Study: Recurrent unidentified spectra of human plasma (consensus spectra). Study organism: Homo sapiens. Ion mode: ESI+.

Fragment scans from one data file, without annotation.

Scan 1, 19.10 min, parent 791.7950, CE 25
70.0635 36
72.0792 14
110.0697 22
263.1378 100
264.1413 15
421.7000 11
422.2020 5
464.2127 5
527.7399 28
528.2414 18
528.7429 5
577.2743 54
577.7759 36
578.2773 13
757.6450 9
757.8952 18
758.1458 16
758.3973 10
780.7395 4
788.3943 4
788.5940 4
791.7957 49

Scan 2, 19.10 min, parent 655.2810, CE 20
70.0651 14
72.0807 58
86.0964 10
118.0861 61
129.1022 18
172.0715 15
175.1076 100
232.1290 26
243.1449 8
263.1390 8
271.1400 16
289.1505 71
290.1537 6
301.1141 6
372.1507 7
389.1303 9
400.1821 9
418.1929 40
489.2301 38
490.2331 6
561.1787 6
602.3140 7

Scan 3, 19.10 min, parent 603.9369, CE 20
60.0446 2
86.0966 5
102.0551 2
120.0809 9
166.0864 19
173.1286 100
174.1320 8
201.0875 2
201.1235 51
202.1270 4
272.1605 6
277.1183 5
401.2032 2
603.9366 3

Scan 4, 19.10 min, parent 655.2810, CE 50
70.0287 8
70.0651 56
72.0807 100
84.0443 24
86.0963 31
87.0552 11
102.0548 25
110.0711 21
115.0501 15
118.0861 45
120.0806 53
127.0501 9
129.1021 47
141.0657 10
157.0606 9
159.0763 9
169.0606 20
175.1075 26
185.0556 10
187.0712 21
198.0871 7
242.0769 10

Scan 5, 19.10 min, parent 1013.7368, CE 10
221.1268 3
249.1216 6
304.1490 1
1013.7371 100

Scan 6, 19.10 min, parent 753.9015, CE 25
70.0636 32
72.0793 11
110.0698 14
263.1378 83
264.1414 12
287.1490 4
304.1754 4
421.7000 8
422.2018 4
464.2128 6
527.7399 28
528.2415 16
528.7424 5
577.2744 49
577.7760 32
578.2775 9
698.9250 12
699.4261 10
717.3842 5
749.6486 5
749.8992 5
753.9013 100

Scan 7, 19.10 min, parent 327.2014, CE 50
55.9343 4
56.9647 18
67.0541 4
72.0806 4
80.9476 3
84.9597 30
87.0438 5
89.0597 100
91.0540 3
98.9839 7
102.9700 7
106.0650 8
120.9805 4
134.0599 12
138.9943 5
158.9276 3
175.9077 6
176.9380 8
234.8995 3
252.9101 7
252.9440 4
263.9052 6

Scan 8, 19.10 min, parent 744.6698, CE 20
60.0446 4
126.0551 3
154.0499 6
171.0765 9
173.0921 4
189.0871 62
190.0907 4
199.0713 2
201.0871 11
217.0819 100
218.0857 7
270.1085 2
288.1190 24
289.1226 2
316.1140 4
389.1671 2
417.1615 7

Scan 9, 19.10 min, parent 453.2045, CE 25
60.0447 9
84.0446 3
86.0966 32
87.0555 7
102.0551 12
120.0809 17
128.1072 3
155.0816 7
157.1336 3
166.0864 13
173.0922 30
173.1286 100
174.0956 2
174.1321 8
201.0871 23
201.1235 17
277.1182 3
413.2660 45

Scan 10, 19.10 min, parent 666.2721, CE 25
70.0288 27
70.0652 38
72.0808 78
86.0964 39
102.0549 31
118.0862 63
129.0658 22
129.1022 35
157.0607 44
175.0712 64
175.1076 100
187.0713 68
203.0662 75
232.1290 25
242.0771 80
260.0873 28
289.1507 28
311.1325 79
361.1354 26
389.1301 44
440.1749 40
511.2120 44

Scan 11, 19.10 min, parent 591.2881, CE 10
102.0551 4
120.0810 16
166.0864 100
167.0898 9
173.1287 5
201.1235 11
259.0927 5
277.1183 15
295.1289 27
296.1320 4
406.1606 4
424.1712 14
425.1753 3
523.2402 2
536.2612 2
591.2902 7

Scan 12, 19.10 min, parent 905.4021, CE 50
60.0448 8
70.0656 5
72.0812 10
84.0449 22
86.0968 60
87.0558 12
101.0714 8
102.0554 10
110.0717 36
120.0811 14
128.1074 7
166.0866 4
173.1288 100
174.1323 6
201.0875 6
201.1237 37
272.1607 4
347.0666 4
373.1691 6
388.1746 6
394.1399 7
420.1671 9

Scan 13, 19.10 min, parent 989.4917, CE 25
70.0615 14
110.0678 62
235.1159 9
263.1360 100
264.1395 14
301.1265 8
382.1853 22
400.1953 52
401.1988 11
616.2840 17
616.7844 11
849.1776 9
849.4282 8
890.1943 9
917.2102 15
917.4602 14
917.7120 14
924.2095 29
924.4591 33
924.7097 24
924.9589 12
989.4946 54

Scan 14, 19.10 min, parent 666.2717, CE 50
60.0443 33
70.0286 42
70.0650 77
72.0807 100
84.0443 66
84.0806 25
86.0963 48
102.0548 49
110.0711 36
112.0392 34
118.0861 38
120.0806 35
129.0657 30
129.1021 54
141.0657 28
157.0606 24
175.0711 21
185.0555 53
187.0711 20
212.0641 39
311.1325 21
455.2262 20

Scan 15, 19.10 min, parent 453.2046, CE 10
60.0447 3
86.0966 4
120.0809 4
166.0863 6
173.0921 5
173.1286 88
174.1319 7
201.0871 12
201.1235 72
202.1271 6
272.1608 3
413.2660 100
453.2046 94

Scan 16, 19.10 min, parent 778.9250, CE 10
276.1553 1
315.1450 1
347.1926 1
418.2299 1
556.2883 1
641.3502 2
641.8526 1
682.3738 1
682.8734 1
690.8845 7
691.3863 4
691.8875 1
719.3953 1
719.8962 1
769.9200 5
770.4198 5
770.9203 1
778.9248 100

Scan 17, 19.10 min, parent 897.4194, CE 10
897.4182 100

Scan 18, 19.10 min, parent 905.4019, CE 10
905.4013 100

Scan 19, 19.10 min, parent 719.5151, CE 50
56.0499 8
60.0448 7
70.0655 100
74.0604 12
84.0447 46
84.0811 42
86.0968 59
87.0557 9
89.0712 6
101.0713 22
102.0553 12
110.0716 22
120.0811 21
129.1025 39
136.0760 34
141.1025 7
173.1287 65
174.1321 6
201.1236 17
207.1130 5
233.1286 18
261.1233 6

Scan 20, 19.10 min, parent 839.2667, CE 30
70.0656 52
84.0448 8
84.0812 4
86.0969 18
87.0557 4
101.0713 10
110.0717 5
120.0812 6
129.1026 11
136.0761 14
141.1026 10
169.0976 9
173.1288 100
174.1323 8
201.1237 77
202.1274 7
233.1288 34
234.1324 4
261.1237 17
272.1609 12
332.1608 11
416.2619 7

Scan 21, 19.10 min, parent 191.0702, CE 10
128.0192 1
148.9770 1
149.0233 8
149.9307 2
149.9523 1
150.0267 1
151.0352 1
163.0753 1
166.9876 5
167.9413 1
167.9636 1
167.9768 3
168.0246 2
191.0703 100

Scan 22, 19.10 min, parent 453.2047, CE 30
60.0447 12
84.0447 5
86.0967 49
87.0556 10
87.1000 3
102.0552 19
110.0715 2
120.0810 24
121.0843 2
128.1072 5
155.0817 9
157.1337 3
166.0864 11
173.0923 32
173.1286 100
174.0958 2
174.1321 8
201.0871 18
201.1235 12
215.1392 2
277.1183 3
413.2662 29

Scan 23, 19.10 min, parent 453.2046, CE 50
60.0447 22
72.0810 9
84.0447 31
86.0966 100
87.0556 17
87.1000 5
101.0711 6
102.0552 38
110.0715 35
120.0810 34
128.1072 10
129.0660 3
155.0816 8
166.0865 5
167.0929 3
173.0923 19
173.1286 64
174.1321 5
201.0871 5
201.1235 4
224.1145 3
252.1093 5

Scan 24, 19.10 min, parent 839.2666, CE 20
70.0655 5
173.1287 64
174.1322 5
201.1236 100
202.1272 9
272.1607 40
273.1643 5
794.0753 11
794.2419 31
794.4088 44
794.5757 38
794.7426 27
794.9095 15
795.0766 8
805.9148 7
806.0813 17
806.2483 24
806.4149 23
806.5819 15
806.7494 9
806.9158 5
839.2698 6

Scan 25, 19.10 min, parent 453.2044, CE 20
60.0447 6
86.0966 18
87.0555 3
102.0551 6
120.0809 13
155.0816 4
166.0864 14
173.0922 27
173.1285 100
174.1320 8
201.0870 30
201.1233 24
202.0905 2
202.1270 2
277.1181 3
413.2660 31

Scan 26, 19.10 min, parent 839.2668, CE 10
173.1287 4
201.1236 10
272.1608 10
794.2429 3
794.4087 7
794.5751 6
794.7425 4
794.9111 3
806.0806 3
806.2488 5
806.4134 4
806.5828 3
836.7656 3
836.9312 2
837.0997 2
837.2642 5
839.2704 100

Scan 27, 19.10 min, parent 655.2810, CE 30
70.0652 48
72.0808 91
86.0964 22
102.0549 22
110.0713 15
115.0502 12
118.0862 75
120.0807 11
129.1022 46
157.0970 8
172.0716 18
175.1076 100
187.0712 13
201.0868 13
232.1291 18
243.1450 11
263.1389 16
271.1401 18
283.1038 11
289.1505 27
418.1929 9
489.2300 8

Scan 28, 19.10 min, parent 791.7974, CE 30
70.0649 96
71.0682 4
72.0805 22
86.0962 8
110.0710 70
111.0743 4
120.0805 4
136.0753 3
155.0811 4
213.0870 4
263.1388 100
264.1423 15
273.1343 3
310.1395 8
311.1352 3
322.1506 3
350.1458 4
372.1662 3
421.7004 6
422.2018 3
464.2143 3
527.7403 3

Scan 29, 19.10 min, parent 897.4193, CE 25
166.0866 52
173.1287 81
201.0873 40
201.1237 100
259.0929 21
272.1608 65
277.1185 53
314.1712 18
383.1927 16
401.2032 67
423.1848 21
446.1534 44
545.2218 19
636.3033 49
636.8041 31
685.8370 26
686.3385 17
750.3584 40
750.8593 30
814.8795 32
815.3806 29
897.4189 69

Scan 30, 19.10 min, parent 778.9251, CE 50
70.0656 30
72.0812 100
83.0608 14
84.0448 44
84.0812 90
86.0968 58
101.0713 23
110.0716 21
129.1026 62
130.0654 51
132.0811 15
143.1182 14
156.0770 13
159.0767 24
159.0920 30
225.1025 24
240.1345 23
269.1399 37
270.1240 47
297.1349 18
298.1191 18
369.1556 21

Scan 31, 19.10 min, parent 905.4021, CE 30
86.0968 22
166.0866 17
173.1288 100
201.0874 26
201.1237 80
272.1608 42
401.2034 24
516.2272 42
516.7285 17
580.2567 26
588.7696 22
630.2880 34
630.7885 19
644.2858 69
644.7870 37
679.8221 32
680.3238 23
693.8204 18
758.3411 33
758.8428 23
822.8625 18
905.4020 29

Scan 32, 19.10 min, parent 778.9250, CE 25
72.0812 100
86.0968 16
101.0713 29
120.0658 16
130.0654 15
159.0767 45
177.0872 31
258.1450 53
270.1238 21
276.1556 22
287.1504 68
297.1349 22
298.1190 23
315.1453 62
369.1552 19
370.2086 16
386.1823 36
426.1768 41
498.3043 17
539.2597 28
597.3191 15
627.3476 16

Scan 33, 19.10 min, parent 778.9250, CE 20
72.0811 96
159.0766 42
177.0871 40
258.1449 72
276.1555 58
287.1503 56
315.1452 100
386.1821 59
426.1767 33
539.2601 34
556.2862 39
597.3194 41
627.3493 29
632.8393 35
641.3506 73
641.8521 45
655.3567 29
690.8845 61
691.3863 45
769.9193 98
770.4206 85
778.9248 54

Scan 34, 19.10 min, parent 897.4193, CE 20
166.0865 6
173.1287 5
201.0872 3
201.1236 7
272.1607 6
277.1184 7
295.1291 3
401.2031 9
423.1849 3
424.1697 3
446.1532 8
545.2221 4
636.3031 6
685.8366 6
686.3383 4
750.3579 13
750.8596 9
814.8794 13
815.3808 11
815.8804 3
888.9126 4
897.4183 100

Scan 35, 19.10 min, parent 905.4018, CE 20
173.1286 1
201.1236 1
401.2028 1
644.2855 3
644.7863 2
648.7620 1
679.8213 1
693.8192 4
694.3210 2
705.3036 3
758.3400 5
758.8424 3
817.3046 2
822.8620 7
823.3635 5
823.8645 1
831.8680 2
832.3685 2
896.3969 2
896.8945 3
897.3918 1
905.4013 100

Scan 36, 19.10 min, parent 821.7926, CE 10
274.0913 49
275.0954 4
292.1021 25
705.3547 7
705.5546 20
705.7551 18
705.9531 7
706.1567 3
763.5731 49
763.7738 96
763.9744 100
764.1748 69
764.3746 35
764.5742 20
764.7775 3
821.7949 53

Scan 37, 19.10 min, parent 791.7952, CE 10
577.2747 3
577.7752 2
791.7957 100

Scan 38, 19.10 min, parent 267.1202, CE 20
85.0284 2
123.0803 1
175.9078 1
183.1016 1
193.9185 1
202.8955 3
203.0227 3
203.9031 4
207.1014 6
220.9060 19
221.0331 3
221.1171 4
221.9149 4
223.1320 1
226.9543 3
238.9165 7
243.0901 1
243.9234 1
244.9647 3
245.0695 1
249.1116 2
267.1203 100

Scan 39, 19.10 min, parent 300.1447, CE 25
89.0597 2
106.0652 3
133.0859 1
206.8877 1
219.8978 2
235.8705 1
236.8792 1
237.9084 3
241.0972 1
253.8806 1
255.1130 2
255.8810 1
256.0970 1
282.1342 1
283.1080 1
300.1447 100

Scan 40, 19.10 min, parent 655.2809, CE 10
72.0809 9
118.0862 23
175.1076 37
232.1290 14
271.1401 2
289.1505 100
290.1540 10
389.1300 7
418.1929 56
419.1958 8
489.2299 54
490.2331 10
561.1777 9
596.7395 3
602.3137 12
603.3158 3
646.2748 6
646.7762 3
655.2811 35

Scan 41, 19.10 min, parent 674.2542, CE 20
70.0653 1
72.0808 1
86.0963 2
143.1179 1
389.1310 2
616.7400 6
617.2423 3
624.7202 2
639.1760 1
657.1865 2
665.2474 3
665.7459 3
666.2487 1
674.2537 100

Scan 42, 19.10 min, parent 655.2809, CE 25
70.0653 25
72.0809 71
86.0965 13
102.0550 14
118.0863 69
129.1023 29
172.0717 17
175.1077 100
187.0712 8
201.0870 8
232.1291 23
243.1451 10
263.1388 12
271.1401 17
283.1038 9
289.1506 46
354.1770 9
389.1299 8
400.1821 8
418.1929 22
489.2299 25
561.1779 8

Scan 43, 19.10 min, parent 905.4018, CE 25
173.1288 14
201.1237 13
272.1608 7
401.2032 7
644.2855 25
644.7863 14
679.8223 12
680.3233 7
693.8196 16
694.3210 9
705.3038 13
705.8050 8
758.3406 26
758.8417 17
817.3034 8
822.8621 26
823.3630 19
831.8669 14
832.3689 11
896.3964 7
896.8955 9
905.4012 100

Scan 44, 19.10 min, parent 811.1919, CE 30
69.0694 4
74.0596 6
86.0960 60
88.0388 4
101.0705 7
120.0803 18
129.1018 6
136.0753 55
137.0785 4
145.0603 4
156.0287 7
173.0553 9
176.1066 4
177.1018 5
184.0716 3
187.0709 4
191.0659 22
221.1281 100
222.1317 12
229.1179 6
249.1230 16
306.1445 3

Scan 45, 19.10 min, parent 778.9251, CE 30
72.0812 100
84.0448 16
84.0812 29
86.0969 22
101.0713 32
120.0659 15
129.1026 19
130.0655 24
159.0767 46
177.0873 22
258.1450 35
269.1399 15
270.1240 36
287.1504 70
297.1348 24
298.1191 25
315.1454 35
369.1553 28
370.2084 15
386.1823 21
426.1767 40
539.2593 21

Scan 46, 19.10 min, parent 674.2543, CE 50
60.0444 42
70.0287 44
70.0651 27
72.0807 100
84.0443 61
84.0808 10
86.0963 45
102.0548 55
112.0392 18
115.0501 10
118.0862 24
120.0807 41
129.0657 29
129.1021 29
130.0497 13
141.0658 15
157.0607 15
169.0605 11
175.0712 13
175.1075 12
185.0555 32
187.0711 15

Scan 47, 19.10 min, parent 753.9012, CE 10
753.3671 1
753.9007 55
754.1515 100

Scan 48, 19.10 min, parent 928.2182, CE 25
84.0797 11
86.0954 15
105.0648 21
120.0644 8
129.1012 57
159.0907 20
216.0969 100
242.1492 11
298.1538 7
315.1807 9
329.1812 28
457.2397 14
469.3137 9
585.3346 8
638.3295 10
684.4033 35
685.4069 13
696.8850 18
697.3851 12
753.9287 7
898.7017 8
928.2192 66

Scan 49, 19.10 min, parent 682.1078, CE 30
70.0649 100
71.0681 4
72.0805 15
86.0598 10
86.0962 22
110.0710 29
120.0805 5
127.0862 9
129.1020 5
136.0754 5
155.0812 36
171.0761 8
213.0867 4
221.1282 13
226.1549 3
254.1497 20
263.1387 70
264.1422 10
310.1394 11
349.2026 4
421.7004 3
480.2087 6

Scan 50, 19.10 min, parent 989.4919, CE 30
70.0615 26
110.0677 100
235.1159 12
263.1360 69
264.1395 10
273.1316 8
301.1267 8
382.1856 18
400.1954 22
616.2836 11
616.7851 7
831.4214 7
831.6703 7
848.9275 7
849.1783 12
849.4287 12
849.6792 8
917.2113 6
917.4605 7
924.2095 6
924.4596 6
989.4931 7

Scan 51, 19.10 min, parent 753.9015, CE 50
70.0640 100
71.0673 4
72.0797 10
83.0592 3
84.0797 3
86.0954 14
110.0702 52
115.0855 5
120.0798 9
127.0855 4
136.0746 3
138.0650 2
155.0805 8
209.1025 4
213.0862 4
245.1275 4
254.1490 3
263.1382 11
287.1495 19
304.1761 5
310.1390 6
350.1454 3

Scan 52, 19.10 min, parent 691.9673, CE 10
691.6074 1
691.6569 1
691.9664 53
692.1674 100
692.3679 90

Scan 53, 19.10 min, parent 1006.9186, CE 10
173.1288 5
178.2162 2
201.1237 11
272.1605 17
1004.1142 3
1004.3125 3
1006.9276 100

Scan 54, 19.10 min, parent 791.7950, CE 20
70.0622 5
72.0777 2
110.0684 2
263.1367 28
264.1403 4
421.6993 3
422.2007 2
527.7394 9
528.2414 5
528.7434 2
577.2737 40
577.7752 26
578.2766 9
578.7783 2
757.6442 7
757.8953 10
758.1456 9
758.3963 6
758.6485 2
788.5943 2
789.1912 2
791.7956 100

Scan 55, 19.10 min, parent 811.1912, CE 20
86.0929 47
136.0723 18
173.0524 9
191.0631 54
192.0666 3
221.1255 100
222.1291 12
229.1153 5
249.1205 61
250.1241 8
304.1478 11
306.1420 7
393.1748 4
750.9649 3
796.1853 5
796.3845 10
796.5857 11
796.7849 9
796.9852 6
807.9882 4
808.1895 3
811.1926 15

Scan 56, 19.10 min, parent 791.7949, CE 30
70.0623 77
72.0779 20
86.0936 5
110.0685 52
263.1368 100
264.1404 14
310.1378 7
421.6993 11
422.2012 5
443.2021 3
464.2127 6
527.7396 19
528.2410 10
528.7429 4
577.2734 16
577.7755 10
578.2767 4
616.2848 4
757.8949 3
780.4065 3
780.7392 5
791.7957 3

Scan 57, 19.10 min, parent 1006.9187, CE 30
70.0657 64
84.0449 5
84.0813 6
86.0969 13
101.0714 8
110.0717 6
120.0813 4
129.1027 12
136.0762 15
141.1027 10
169.0976 11
173.1289 91
174.1323 7
201.1238 100
202.1274 9
233.1289 50
234.1324 6
261.1239 29
272.1610 15
332.1609 20
416.2622 12
460.2198 4

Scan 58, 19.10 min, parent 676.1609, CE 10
69.0694 3
76.0390 19
86.0962 57
87.0994 3
88.0390 7
136.0753 17
156.0288 6
173.0553 18
191.0660 100
192.0696 5
221.1282 24
222.1317 3
229.1183 6
249.1231 17
286.1395 2
304.1505 3
663.6563 3
663.8214 7
663.9901 7
664.1572 4
664.3240 2

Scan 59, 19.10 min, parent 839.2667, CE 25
70.0656 20
86.0969 8
136.0760 5
141.1026 6
169.0975 6
173.1288 87
174.1323 7
201.1237 100
202.1274 9
233.1287 17
261.1237 11
272.1608 25
332.1608 8
416.2615 5
794.2415 12
794.4090 15
794.5756 15
794.7423 10
794.9092 7
806.0802 6
806.2483 7
806.4149 8

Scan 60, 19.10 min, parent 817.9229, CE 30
70.0655 54
84.0447 7
84.0811 5
86.0968 22
101.0713 11
110.0716 7
120.0810 6
129.1026 11
136.0760 15
141.1026 9
169.0974 10
173.1287 100
174.1322 8
175.1191 6
201.1236 79
202.1272 7
221.1288 5
233.1287 35
261.1236 17
272.1607 14
288.2032 18
332.1606 12

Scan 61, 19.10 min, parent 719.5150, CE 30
70.0656 61
84.0448 15
86.0968 29
101.0714 16
102.0554 11
110.0717 6
120.0812 9
129.1026 13
136.0760 19
141.1026 12
169.0975 9
173.1288 100
174.1323 8
201.1237 68
202.1274 7
207.1131 6
233.1288 29
261.1237 13
272.1609 13
332.1608 8
416.2618 10
545.3046 5

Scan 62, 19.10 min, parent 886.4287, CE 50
72.0803 32
84.0439 67
86.0959 53
87.0548 10
101.0704 12
102.0545 26
110.0708 88
120.0803 65
166.0858 28
167.0923 11
173.1280 100
195.0872 14
201.0867 12
201.1230 43
223.1550 9
224.1139 9
231.1124 12
234.0982 8
251.1500 8
252.1088 25
272.1602 8
337.1980 10

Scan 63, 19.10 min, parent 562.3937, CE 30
70.0650 1
80.9478 1
86.0965 1
562.3932 100
